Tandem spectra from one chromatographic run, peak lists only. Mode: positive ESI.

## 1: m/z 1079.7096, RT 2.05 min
  m/z (Th) I(rel) [%]
   119.086          1
   397.200          1
   398.202          1
   473.260          1
   531.275         14
   532.280         14
   532.335          5
   548.308         14
   548.373         10
   549.310         12
   549.373          8
   570.353          5
   589.329          3
   590.335          6
   591.335          6
  1021.686          1
  1079.706        100

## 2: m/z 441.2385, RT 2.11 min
  m/z (Th) I(rel) [%]
    59.065          2
    88.112          1
    91.063          1
   133.086          2
   134.101          1
   135.089          2
   239.149          3
   240.150          8
   241.152         11
   242.135          1
   242.153          4
   242.163          2
   358.968          2
   380.961          1
   383.314          5
   406.347          1
   423.019          2
   424.353         10
   424.372          2
   441.241        100

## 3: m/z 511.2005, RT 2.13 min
  m/z (Th) I(rel) [%]
   104.107          5
   184.073         23
   185.076          6
   328.292          2
   455.133         39
   493.348         10
   511.197        100

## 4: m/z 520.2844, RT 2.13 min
  m/z (Th) I(rel) [%]
   184.072         23
   313.122         17
   447.192         38
   502.331          8
   503.257        100

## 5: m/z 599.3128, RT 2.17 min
  m/z (Th) I(rel) [%]
    69.046          9
   119.086         10
   133.063          3
   219.175          5
   263.128          4
   397.207          5
   411.174          3
   531.272         60
   599.312        100

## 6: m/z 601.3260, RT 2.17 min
  m/z (Th) I(rel) [%]
    69.052          1
    70.054          1
    71.062         13
   119.088          1
   120.085          1
   263.121          1
   375.239          1
   412.190          1
   415.249          1
   531.297          1
   532.272          1
   532.297          1
   533.260          1
   533.287         11
   533.323          1
   583.390          1
   601.326        100

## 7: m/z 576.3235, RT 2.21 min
  m/z (Th) I(rel) [%]
    88.113         14
   119.085          8
   133.065          2
   263.127          3
   397.203          3
   411.181          2
   531.273         24
   576.324        100

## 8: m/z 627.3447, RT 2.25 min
  m/z (Th) I(rel) [%]
    97.077         24
   104.106          1
   119.084          1
   139.124          4
   231.163          2
   301.144          4
   341.314          2
   349.071          1
   355.292          2
   371.249          3
   464.237          2
   509.221          2
   545.346          7
   554.196          2
   554.278          2
   569.212          3
   569.222          2
   569.236          8
   569.328         10
   569.374          5
   610.247          3
   610.294          6
   627.339        100

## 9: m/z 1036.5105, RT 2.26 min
  m/z (Th) I(rel) [%]
   104.113          5
   397.196          7
   411.190          7
   531.274        100
   531.321          6
   546.352         19
   547.272          4
   547.356         17
   548.297         41
   548.331          5
   682.256          4
  1036.504         57

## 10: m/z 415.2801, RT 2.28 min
  m/z (Th) I(rel) [%]
   119.085         10
   295.195        100
   313.203          5
   355.218         31
   415.283         54

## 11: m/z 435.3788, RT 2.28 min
  m/z (Th) I(rel) [%]
    59.063         17
    80.948          3
    80.958          3
    82.990          1
   117.009          1
   135.024          2
   147.014          2
   165.027          4
   183.045          3
   184.073          1
   229.005         11
   346.019          5
   353.152          4
   377.256          1
   377.291          2
   394.177          2
   435.385        100

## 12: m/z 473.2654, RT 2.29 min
  m/z (Th) I(rel) [%]
    59.063         16
   195.012          1
   195.060          1
   211.071          1
   353.234          1
   353.243          2
   377.201          1
   377.217          1
   413.228          2
   471.764          1
   473.265        100

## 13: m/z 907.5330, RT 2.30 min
  m/z (Th) I(rel) [%]
   492.340          5
   493.345         14
   546.348         15
   547.365         14
   553.257        100
   651.485          4
   744.453          7
   847.646          9
   907.536          7

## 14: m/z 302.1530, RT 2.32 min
  m/z (Th) I(rel) [%]
   104.108         30
   112.992         60
   130.157         30
   131.162         26
   162.953         43
   184.071         71
   192.955         71
   203.178         32
   267.191         36
   273.162         48
   282.162        100
   285.202         55
   285.244         38

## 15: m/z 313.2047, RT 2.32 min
  m/z (Th) I(rel) [%]
    91.055         47
   149.024         58
   205.085         20
   295.194        100

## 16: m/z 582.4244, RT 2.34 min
  m/z (Th) I(rel) [%]
   184.073         11
   506.361          9
   524.371        100
   582.425         14

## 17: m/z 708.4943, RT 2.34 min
  m/z (Th) I(rel) [%]
   184.073         12
   650.439        100
   708.492         26

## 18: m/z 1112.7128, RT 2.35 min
  m/z (Th) I(rel) [%]
   524.371        100
   546.353          9
   582.423         49
   856.526          5
  1069.722          5
  1112.710         59

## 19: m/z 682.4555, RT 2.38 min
  m/z (Th) I(rel) [%]
   104.107          4
   554.336         26
   622.334        100
   682.454         13

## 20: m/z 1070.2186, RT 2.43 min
  m/z (Th) I(rel) [%]
   487.279         21
   488.284          8
   546.354        100
   547.357         58
  1067.302          5
  1070.220         96

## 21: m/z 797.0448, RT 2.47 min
  m/z (Th) I(rel) [%]
   487.278         13
   506.362          4
   524.371         72
   525.374          7
   546.353        100
   547.357         10
   797.040         18

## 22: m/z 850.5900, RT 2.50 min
  m/z (Th) I(rel) [%]
   465.235         12
   487.282          8
   546.354         49
   568.339          6
   850.593        100

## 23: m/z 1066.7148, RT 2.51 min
  m/z (Th) I(rel) [%]
   104.108          2
   430.391          3
   487.292          1
   524.359          2
   524.381          3
   542.334          1
   546.357         11
   546.403          1
   547.359          4
   550.377          1
   562.332          3
   563.337          1
   572.352          2
   572.379          1
   572.407          1
   783.924          1
   784.003          1
   784.027          1
   784.519          1
   805.055          1
   903.431          1
   982.571          1
  1006.523          1
  1006.621          1
  1006.680          5
  1022.641          1
  1037.018          1
  1043.612          4
  1043.661          3
  1046.542          1
  1047.747          1
  1048.680          1
  1048.749          1
  1066.701        100

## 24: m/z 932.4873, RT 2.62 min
  m/z (Th) I(rel) [%]
   581.241         11
   637.305        100
   654.332         52
   932.482         17

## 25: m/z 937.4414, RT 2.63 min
  m/z (Th) I(rel) [%]
   301.140         38
   659.286         94
   937.439        100

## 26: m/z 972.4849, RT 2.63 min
  m/z (Th) I(rel) [%]
   581.242         11
   637.305        100
   638.308         19
   654.332         38
   655.331          6
   972.481         33

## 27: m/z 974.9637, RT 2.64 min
  m/z (Th) I(rel) [%]
   581.244         11
   637.305        100
   638.309         19
   654.330         23
   659.287         71
   660.288         11
   966.446          4
   974.959         81

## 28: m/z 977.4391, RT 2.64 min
  m/z (Th) I(rel) [%]
   659.286        100
   660.288         16
   977.436         95

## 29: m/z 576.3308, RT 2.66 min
  m/z (Th) I(rel) [%]
   119.086         27
   133.064          7
   184.074         10
   263.127         12
   397.200         11
   411.182          7
   531.277        100
   576.334        100

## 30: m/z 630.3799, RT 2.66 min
  m/z (Th) I(rel) [%]
   100.112          9
   119.084         10
   133.068          3
   263.128          5
   307.125          5
   397.206          8
   411.174          4
   531.278         49
   630.380        100

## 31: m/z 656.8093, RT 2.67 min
  m/z (Th) I(rel) [%]
   525.184          7
   527.191          9
   581.243         30
   582.245         11
   583.251         41
   584.248         17
   616.186          4
   637.308         94
   638.310          8
   639.314        100
   640.317         59
   654.335         16
   656.813         39

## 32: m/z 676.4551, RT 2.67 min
  m/z (Th) I(rel) [%]
   184.074         15
   616.178        100
   676.458         71

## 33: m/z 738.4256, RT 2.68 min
  m/z (Th) I(rel) [%]
   101.108          1
   102.091          2
   102.128         19
   525.180          1
   581.239         11
   637.307         32
   659.291          2
   738.418        100

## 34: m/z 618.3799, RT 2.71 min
  m/z (Th) I(rel) [%]
    88.113         21
   119.087          1
   397.201          1
   455.333          1
   531.277          9
   531.305          1
   558.181          1
   559.165          3
   560.370          1
   618.377        100

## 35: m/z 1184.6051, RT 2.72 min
  m/z (Th) I(rel) [%]
   397.200          5
   531.274        100
   548.300         11
   637.305         13
   654.325          7
  1184.599         57

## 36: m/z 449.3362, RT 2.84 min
  m/z (Th) I(rel) [%]
    59.062         48
   348.226          7
   367.241          4
   414.358          3
   449.339        100

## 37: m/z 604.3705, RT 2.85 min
  m/z (Th) I(rel) [%]
    74.098         10
   119.086          3
   325.270         34
   326.277         43
   411.178          2
   441.320          4
   487.279          3
   531.277          8
   544.146          2
   544.244          2
   546.337          4
   563.250          3
   604.367        100

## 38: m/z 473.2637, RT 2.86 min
  m/z (Th) I(rel) [%]
    59.063         18
    88.114          1
   195.059          1
   301.145          1
   324.319          1
   361.282          1
   391.211          1
   413.211          2
   413.232          2
   428.951          2
   429.287          2
   438.287          1
   455.349          2
   473.263        100

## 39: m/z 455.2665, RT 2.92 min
  m/z (Th) I(rel) [%]
   321.210        100
   395.253         23
   414.268         10
   455.270         70

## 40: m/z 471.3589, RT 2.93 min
  m/z (Th) I(rel) [%]
    85.103          9
   100.113          5
   233.154         19
   345.236          5
   359.266        100
   411.237          6
   471.357         51

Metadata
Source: Mus musculus
Study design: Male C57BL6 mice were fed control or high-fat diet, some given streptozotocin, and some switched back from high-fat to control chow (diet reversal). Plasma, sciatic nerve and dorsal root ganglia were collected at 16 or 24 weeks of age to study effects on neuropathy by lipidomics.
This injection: time: 16 weeks of age; treatment: control diet; material: plasma; strain: C57BL/6
Data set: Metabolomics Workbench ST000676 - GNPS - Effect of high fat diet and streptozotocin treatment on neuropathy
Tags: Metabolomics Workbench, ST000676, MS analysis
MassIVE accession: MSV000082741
